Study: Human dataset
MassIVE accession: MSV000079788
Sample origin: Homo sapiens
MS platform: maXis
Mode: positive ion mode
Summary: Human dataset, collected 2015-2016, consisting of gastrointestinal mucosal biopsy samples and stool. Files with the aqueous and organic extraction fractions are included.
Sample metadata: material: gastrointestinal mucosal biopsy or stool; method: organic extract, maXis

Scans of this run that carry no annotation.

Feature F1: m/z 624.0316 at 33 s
477.9870, 4
540.0041, 11
558.0150, 4
622.0283, 100

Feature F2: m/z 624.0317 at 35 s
393.9684, 4
475.9908, 3
477.9873, 5
540.0043, 13
558.0134, 5
622.0283, 100

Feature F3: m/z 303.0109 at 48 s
105.0715, 9
107.0624, 13
107.0819, 8
108.0679, 21
111.8652, 7
113.0562, 7
139.0104, 8
139.1183, 8
142.0514, 9
159.0787, 17
162.9800, 8
169.0657, 18
170.0561, 8
172.8989, 8
182.8608, 7
185.0820, 100
186.0888, 78
187.0959, 13
191.9571, 8
195.0096, 9
205.0358, 13
219.0374, 11
221.0599, 25
222.0621, 8
223.0569, 27
223.8298, 9
224.1511, 8
260.9418, 8

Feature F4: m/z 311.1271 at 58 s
103.9457, 11
114.0947, 23
120.0776, 11
126.0464, 11
150.0557, 21
152.0390, 49
156.0787, 10
159.0589, 32
167.0887, 10
170.0486, 38
171.0041, 10
186.0222, 33
188.0573, 24
189.0647, 13
191.0660, 10
198.0432, 77
198.0946, 22
199.0470, 24
204.0304, 11
216.0537, 100
224.0650, 12
234.0665, 16
248.0089, 10
265.1156, 10
281.0949, 25
290.7288, 10
299.1022, 19
308.1174, 10

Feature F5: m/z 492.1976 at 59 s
136.0750, 7
152.0377, 20
170.0482, 18
172.0439, 82
173.0463, 10
188.0612, 7
190.0543, 94
208.0639, 37
226.0732, 11
265.1217, 36
266.0296, 35
266.9908, 6
283.1318, 56
284.0405, 43
284.1350, 7
285.0460, 5
285.1278, 100
286.1302, 13
287.1283, 6
301.1423, 21
302.0517, 53
303.0543, 9
303.1384, 62
304.1400, 11
379.1146, 46
380.1182, 15
397.1230, 34
398.1301, 12

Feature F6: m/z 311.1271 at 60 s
109.0969, 10
114.0890, 23
131.9726, 10
134.9002, 9
142.0692, 9
150.0549, 12
151.0724, 9
152.0375, 57
153.0405, 10
167.8399, 9
168.0114, 16
168.0640, 9
170.0481, 55
186.0200, 13
188.0598, 22
197.0960, 9
197.8886, 9
198.0435, 90
198.0936, 17
200.0460, 9
201.0403, 9
206.0705, 13
216.0549, 100
234.0655, 29
253.1693, 10
263.8883, 9
281.0915, 33
299.1049, 32

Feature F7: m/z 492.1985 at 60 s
136.0706, 7
152.0366, 8
170.0473, 20
172.0440, 100
173.0455, 12
188.0603, 6
190.0547, 83
191.0556, 6
208.0645, 37
209.0660, 10
265.1205, 40
266.0294, 31
283.1313, 51
284.0420, 39
284.1336, 10
285.0417, 11
285.1277, 78
286.1312, 11
301.1431, 12
302.0508, 35
302.1420, 8
303.0559, 6
303.1377, 68
304.1381, 6
321.1524, 6
379.1139, 63
397.1231, 18
398.1229, 8

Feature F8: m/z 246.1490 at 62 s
96.0816, 16
105.0002, 6
114.0902, 10
122.0218, 5
130.0478, 11
131.0858, 5
132.1011, 6
133.0637, 30
136.0724, 97
140.0654, 6
142.0171, 5
142.0697, 37
144.0879, 5
151.0753, 100
152.0382, 31
152.0799, 10
153.0733, 6
154.8568, 6
160.0806, 17
169.0162, 6
170.0481, 61
171.0506, 9
172.0402, 6
186.9195, 6
188.0596, 40
189.0596, 5
199.1113, 18
206.0690, 24

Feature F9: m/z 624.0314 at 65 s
393.9699, 4
455.9851, 3
475.9925, 3
477.9871, 6
540.0045, 12
558.0144, 4
622.0288, 100

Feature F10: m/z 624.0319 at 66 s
393.9701, 3
477.9892, 6
540.0047, 14
558.0151, 6
622.0292, 100
624.0325, 3

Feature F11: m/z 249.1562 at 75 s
99.9399, 8
113.0668, 6
115.9609, 16
120.9089, 8
122.0262, 6
136.0721, 100
137.0758, 25
138.0303, 6
139.0386, 6
140.0060, 6
142.0739, 8
143.0732, 7
146.0823, 8
149.0984, 8
161.0672, 8
162.1235, 6
164.8965, 8
170.0540, 6
177.9087, 6
183.1998, 7
196.0404, 7
200.1084, 6
203.9395, 6
205.9856, 6
208.0247, 7
215.1372, 6
216.9255, 6
230.0252, 6

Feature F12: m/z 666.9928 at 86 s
111.0865, 11
123.0824, 11
149.0473, 11
152.0546, 10
188.0063, 13
204.9426, 11
247.9680, 11
289.9495, 12
291.9466, 12
313.7744, 10
334.9432, 10
351.7000, 10
361.6517, 17
365.9511, 14
379.0055, 11
385.0390, 11
387.8290, 11
393.3169, 12
395.9640, 14
457.9920, 11
540.0016, 15
558.0156, 15
561.9998, 11
602.0203, 20
620.8259, 12
622.0298, 100
623.0620, 15
627.5003, 10

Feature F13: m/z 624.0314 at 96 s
455.9851, 4
475.9904, 3
477.9872, 6
540.0041, 14
558.0142, 4
622.0284, 100

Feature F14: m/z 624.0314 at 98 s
393.9687, 4
455.9845, 3
475.9927, 3
477.9879, 6
540.0050, 15
558.0143, 4
622.0287, 100

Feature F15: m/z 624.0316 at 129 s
393.9693, 3
455.9864, 3
475.9923, 3
477.9867, 5
540.0046, 12
558.0150, 4
622.0283, 100

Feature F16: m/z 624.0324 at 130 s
393.9681, 3
477.9874, 6
540.0044, 12
558.0151, 4
622.0286, 100

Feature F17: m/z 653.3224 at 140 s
120.0795, 20
121.0904, 10
158.0926, 19
180.0734, 9
209.1213, 9
220.1251, 13
221.1348, 10
228.1298, 10
231.1039, 11
232.1191, 10
258.2038, 10
259.1072, 22
300.1204, 10
324.1330, 11
345.0222, 9
346.9892, 15
357.1637, 11
380.1713, 12
418.0405, 11
446.0831, 10
449.1278, 11
461.1941, 11
529.1964, 10
549.7404, 10
556.3267, 12
609.2936, 11
622.0277, 14
653.3225, 100

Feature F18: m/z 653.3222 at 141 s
103.0531, 9
120.0798, 16
120.1059, 11
157.1049, 15
159.0779, 9
175.1199, 26
185.0915, 13
192.0618, 12
230.0854, 9
241.1283, 16
259.1391, 20
260.1078, 12
284.1103, 10
332.1653, 13
360.1545, 28
361.1644, 9
401.4917, 10
415.1988, 9
461.1988, 13
506.4369, 9
507.0096, 10
526.8321, 9
535.6451, 9
609.2842, 12
623.3349, 9
635.3021, 10
636.3262, 16
653.3245, 100

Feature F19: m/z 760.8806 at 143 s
141.1014, 25
147.1148, 19
169.0956, 60
195.0791, 22
216.1413, 26
229.0825, 18
240.1325, 65
241.0779, 22
259.0882, 53
316.1122, 39
342.1285, 97
360.1383, 22
361.1380, 20
413.1626, 100
414.1710, 22
427.2349, 21
431.1834, 19
444.2438, 47
541.2970, 31
545.7875, 24
612.3304, 19
622.0227, 30
644.0117, 35
677.9597, 29
695.9741, 23
721.9494, 27
722.9399, 27
739.9690, 18

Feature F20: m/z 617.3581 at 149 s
112.0852, 11
125.9893, 7
136.0737, 8
211.1542, 11
225.1202, 21
243.9374, 8
248.9143, 7
253.1642, 14
269.9355, 9
287.9490, 8
291.9377, 7
333.9487, 11
351.9599, 8
391.9768, 11
393.9675, 26
399.2321, 8
413.9838, 11
415.9712, 11
455.9866, 13
457.9750, 7
475.9934, 15
477.9886, 36
478.0362, 8
498.3091, 7
540.0049, 100
558.0127, 22
599.3561, 7
617.3600, 53

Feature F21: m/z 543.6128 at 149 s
116.0683, 32
127.0506, 35
129.1008, 57
145.0605, 30
156.0732, 24
161.0924, 28
169.1393, 21
183.1108, 26
185.0916, 29
189.0665, 29
201.1236, 34
213.0864, 73
226.1540, 100
227.1148, 19
227.1592, 20
228.1319, 21
246.1773, 42
284.1240, 86
286.1361, 23
295.1146, 20
303.1123, 23
329.1528, 21
355.1895, 19
383.1924, 24
436.1773, 19
456.2068, 19
471.3229, 38
472.3339, 26

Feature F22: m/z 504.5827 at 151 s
102.0546, 36
104.0512, 30
114.0532, 25
129.1009, 100
130.0852, 30
130.1050, 24
136.0743, 94
147.1105, 56
153.0625, 28
171.0759, 63
181.0614, 53
188.0736, 21
196.1083, 23
199.0716, 73
208.1096, 23
219.0778, 93
227.0636, 46
230.1489, 43
233.0918, 46
243.0981, 37
245.0755, 77
247.0724, 38
250.1212, 55
262.1518, 23
310.1766, 56
376.1147, 34
424.2180, 50
435.2118, 23

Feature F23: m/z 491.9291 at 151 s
102.0527, 21
127.0468, 15
129.1019, 80
130.1025, 14
141.1000, 14
147.1139, 17
168.1094, 15
185.1642, 17
186.1220, 30
189.0868, 15
196.1047, 13
209.1271, 17
215.0994, 15
226.1540, 19
244.1644, 100
266.1153, 13
272.0863, 39
283.1418, 15
290.0954, 31
301.1509, 18
302.1338, 14
357.2458, 20
370.1703, 19
370.2810, 13
388.1790, 14
396.2228, 43
414.2329, 16
483.2487, 15

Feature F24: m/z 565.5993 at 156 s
110.0727, 26
129.1010, 100
147.1102, 34
169.1313, 34
183.1436, 23
185.0904, 44
187.1096, 22
197.1350, 28
209.0885, 28
214.0898, 25
215.1379, 38
217.0833, 22
226.1198, 35
229.1165, 22
240.1342, 33
242.1119, 22
244.1262, 37
247.0798, 32
258.1410, 29
262.1342, 25
323.1709, 27
344.1259, 27
387.2004, 23
396.2050, 22
410.2172, 41
413.1971, 21
492.7877, 34
498.2918, 21

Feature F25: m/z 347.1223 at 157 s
120.0775, 68
129.1004, 73
132.1027, 53
142.0193, 47
146.0582, 43
148.9891, 55
156.1144, 57
159.0052, 65
159.0846, 46
164.0959, 51
175.1166, 100
183.0168, 48
183.1482, 69
187.1455, 68
192.1051, 47
201.1106, 46
202.0892, 68
210.1581, 64
211.1459, 50
216.0827, 52
235.1020, 70
245.1246, 50
247.1048, 58
285.0960, 44
302.1483, 91
330.1548, 50
339.6635, 52
347.1270, 62

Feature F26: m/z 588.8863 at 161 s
130.0901, 26
147.1154, 15
169.1374, 100
183.1542, 17
185.0964, 18
187.1108, 21
197.1330, 44
198.1378, 12
228.1413, 20
260.2042, 30
284.1708, 12
295.6776, 14
298.1457, 20
304.6824, 17
325.1976, 40
353.1896, 14
373.2938, 12
394.2400, 12
422.2474, 25
470.3414, 22
493.3256, 12
494.3190, 12
511.3014, 15
521.3209, 13
539.3503, 37
539.8528, 28
540.3518, 22
557.3755, 13

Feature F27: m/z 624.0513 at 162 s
393.9813, 4
476.0052, 3
478.0022, 6
540.0216, 13
558.0314, 5
622.0473, 100

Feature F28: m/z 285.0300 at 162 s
92.0516, 15
108.0474, 100
109.0503, 8
130.0201, 18
132.0171, 4
156.0161, 96
157.0181, 7
158.0122, 4
184.0781, 3

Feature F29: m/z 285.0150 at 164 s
92.0463, 16
108.0414, 100
109.0439, 6
130.0126, 16
132.0100, 4
156.0073, 87
157.0096, 5
158.0028, 3

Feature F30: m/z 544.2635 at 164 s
120.0769, 49
129.0978, 22
130.0811, 18
147.1090, 32
148.0386, 20
156.0057, 17
158.0926, 25
171.1093, 24
175.0805, 24
181.0907, 29
199.1015, 17
203.1119, 100
230.1420, 20
231.1053, 23
248.1526, 71
264.1255, 17
267.1084, 76
282.1370, 25
285.0130, 23
295.1027, 30
316.1946, 21
344.1872, 23
349.1954, 20
359.1810, 16
408.1823, 18
428.2398, 23
446.2472, 76
512.2612, 16

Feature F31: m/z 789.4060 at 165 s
175.1126, 16
177.0281, 6
183.1070, 4
187.1026, 5
201.1181, 5
231.0394, 5
236.0278, 5
245.0527, 4
262.1407, 4
285.0108, 6
287.1326, 10
339.0374, 7
356.1547, 12
368.0844, 4
374.1629, 8
455.2155, 13
474.2400, 4
494.1262, 4
512.1367, 12
513.1478, 5
538.1556, 6
541.2744, 5
544.2738, 7
658.2026, 8
712.2127, 6
771.2559, 4
787.2414, 6
789.4041, 100

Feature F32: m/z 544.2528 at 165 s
120.0758, 38
129.0987, 22
130.0576, 23
130.0774, 36
147.1043, 39
156.0056, 73
158.0886, 26
171.1031, 27
175.0761, 35
181.0883, 49
186.0823, 25
199.0978, 29
201.1125, 24
203.1077, 100
204.1077, 35
207.1042, 30
223.0486, 20
231.1019, 28
233.1558, 20
235.0965, 27
248.1490, 67
267.1035, 97
316.1861, 35
328.1477, 24
358.1581, 21
446.2404, 63
447.2420, 23
477.1952, 20

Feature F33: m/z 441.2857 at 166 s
115.0508, 7
116.0648, 16
120.0744, 8
130.0435, 6
140.0632, 5
142.0368, 6
142.0889, 5
152.0478, 6
171.1374, 5
184.0620, 9
185.1566, 100
186.1636, 9
201.1142, 16
209.0805, 8
213.0846, 6
213.1491, 68
213.1907, 6
215.1304, 6
229.1053, 6
229.1441, 33
230.1472, 12
232.0986, 5
241.0849, 6
244.1199, 6
294.1658, 5
322.9601, 8
323.1923, 7
360.6573, 5

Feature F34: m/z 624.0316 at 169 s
477.9872, 5
540.0041, 12
558.0157, 4
622.0284, 100

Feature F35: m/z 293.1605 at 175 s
50.8973, 10
59.9897, 9
94.0287, 12
111.0803, 16
115.9571, 13
118.9216, 10
121.0612, 8
121.9274, 9
123.0418, 10
136.9953, 8
137.0452, 100
138.0472, 14
159.0040, 8
163.0730, 9
177.0772, 8
179.0267, 11
180.0681, 10
181.0842, 20
189.1365, 9
198.0443, 8
208.9863, 8
212.9880, 8
217.0775, 8
218.1624, 10
271.0923, 8
275.1186, 10
291.1865, 9
293.1631, 11

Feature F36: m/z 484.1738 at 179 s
139.0075, 7
153.0634, 9
168.0768, 7
175.0936, 9
176.0802, 8
176.1022, 8
180.0841, 10
192.0205, 7
196.0412, 10
199.0664, 7
208.0742, 14
219.1243, 8
234.0936, 33
235.0793, 14
236.0840, 13
236.1086, 12
237.0511, 8
252.1044, 29
253.1076, 9
263.1210, 8
269.0920, 8
291.1139, 12
297.1594, 9
337.1206, 100
338.1214, 21
367.1385, 10
409.1410, 22
414.1561, 7

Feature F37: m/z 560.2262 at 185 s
130.0481, 21
131.0448, 25
133.0657, 24
144.0140, 21
145.0587, 20
151.0758, 31
162.0209, 64
177.0310, 100
179.0478, 90
192.0875, 61
192.8146, 23
197.0779, 26
198.0205, 24
211.0746, 21
225.1306, 23
232.0504, 37
236.0723, 35
253.1396, 21
254.0853, 33
291.0643, 27
293.0936, 22
311.1533, 24
320.0946, 22
339.0981, 36
357.1125, 46
367.1683, 60
411.1277, 22
425.2117, 21

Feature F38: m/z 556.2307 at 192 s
145.0607, 75
146.0656, 9
175.0760, 10
177.0332, 15
181.0827, 18
192.0484, 10
199.0687, 9
215.1042, 11
216.1089, 11
217.1212, 18
220.1447, 10
243.0406, 14
249.0934, 61
250.0925, 15
251.1100, 11
257.0733, 10
258.1390, 9
263.1093, 10
269.1314, 13
276.1420, 14
277.1190, 9
292.1369, 9
420.2180, 9
449.1660, 11
518.2233, 11
536.2347, 27
538.2497, 11
554.2438, 100

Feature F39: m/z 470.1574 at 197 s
131.0422, 5
177.0324, 8
192.0689, 7
222.0217, 81
223.0229, 6
224.0212, 7
238.0720, 39
239.0732, 8
266.0451, 5
268.0269, 100
269.0305, 10
270.0227, 10
270.0393, 8
274.1037, 5
278.0845, 23
279.0892, 6
292.1181, 7
294.0421, 33
294.1332, 26
295.0446, 6
295.1326, 8
322.1091, 10
324.0891, 32
325.0951, 5
326.1001, 6
349.1194, 11
350.1044, 18
470.1588, 7

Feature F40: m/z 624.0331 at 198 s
393.9695, 3
477.9879, 5
540.0046, 13
558.0146, 4
622.0287, 100

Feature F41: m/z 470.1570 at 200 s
175.1201, 12
177.0305, 24
181.0806, 13
182.0877, 12
207.0312, 12
222.0194, 98
223.0244, 23
229.0902, 13
238.0718, 35
268.0276, 100
269.0326, 25
270.0370, 13
273.0943, 17
278.0837, 36
292.1165, 16
293.1285, 17
294.0403, 42
294.1346, 28
295.0515, 27
319.1899, 14
320.0379, 12
322.1144, 11
324.0886, 20
326.0959, 14
349.1241, 33
350.1097, 23
395.1281, 13
470.1626, 14

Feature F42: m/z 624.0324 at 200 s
393.9691, 3
477.9879, 5
540.0048, 13
558.0146, 4
622.0287, 100

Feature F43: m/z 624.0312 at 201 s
393.9702, 4
475.9928, 3
477.9881, 6
540.0045, 13
558.0155, 5
622.0284, 100

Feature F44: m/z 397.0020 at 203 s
114.9537, 15
115.9599, 15
139.9560, 12
168.0551, 15
169.0659, 40
173.1345, 12
183.9432, 13
185.0619, 12
186.1307, 12
200.1086, 13
204.0311, 66
205.0298, 18
206.0303, 49
211.0980, 12
214.0977, 14
218.8736, 14
220.0266, 100
221.0255, 18
222.0220, 40
223.0071, 14
228.9727, 13
241.0712, 15
262.9399, 14
267.9935, 28
295.1944, 14
319.1886, 12
321.2090, 13
373.9619, 20

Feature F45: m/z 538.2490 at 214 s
130.0546, 13
153.0195, 10
155.0820, 19
165.0931, 19
167.0194, 11
177.0302, 12
186.0113, 11
197.0832, 11
211.0806, 11
219.1206, 11
229.1136, 11
234.0827, 14
265.1329, 12
275.2086, 11
281.1729, 12
283.1128, 12
307.1168, 11
339.0669, 11
339.2646, 10
386.0814, 12
404.6728, 12
409.9317, 11
456.8530, 12
465.7115, 12
502.2353, 15
520.2369, 13
522.2435, 15
538.2493, 100

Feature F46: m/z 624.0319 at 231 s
393.9696, 3
477.9877, 6
540.0044, 13
558.0148, 4
622.0288, 100

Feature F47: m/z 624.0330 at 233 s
393.9691, 4
455.9856, 3
475.9933, 3
477.9882, 6
540.0052, 14
558.0150, 6
622.0292, 100

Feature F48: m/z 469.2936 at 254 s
147.1184, 26
158.0822, 19
161.1339, 31
189.0272, 18
196.9520, 17
203.1457, 30
211.1468, 23
215.1795, 20
227.1776, 17
229.1553, 23
231.1692, 20
239.1830, 19
245.0798, 18
245.1957, 17
246.0905, 24
257.1961, 34
268.0294, 20
304.1892, 21
321.2561, 39
322.2588, 26
339.2657, 41
397.2677, 85
398.2642, 18
404.0223, 17
414.2981, 100
415.3003, 42
452.2449, 51
454.2927, 85

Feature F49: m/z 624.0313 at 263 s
393.9684, 4
475.9915, 3
477.9886, 5
540.0049, 14
558.0145, 5
622.0291, 100

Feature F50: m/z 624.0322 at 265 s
393.9704, 4
455.9859, 3
475.9927, 3
477.9877, 5
540.0051, 12
558.0148, 4
622.0287, 100

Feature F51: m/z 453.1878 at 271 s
107.0859, 5
119.0843, 7
133.0633, 12
134.0673, 6
150.9196, 4
162.0502, 4
165.0881, 4
175.0938, 4
177.0667, 4
184.0700, 4
190.8491, 4
203.0226, 4
206.0856, 4
225.0392, 4
234.0768, 4
242.0197, 5
268.8943, 5
279.1037, 4
281.0531, 5
287.1183, 4
296.1670, 4
300.1414, 4
313.1976, 6
353.0923, 5
369.9092, 4
393.0494, 4
406.9872, 4
453.1871, 100
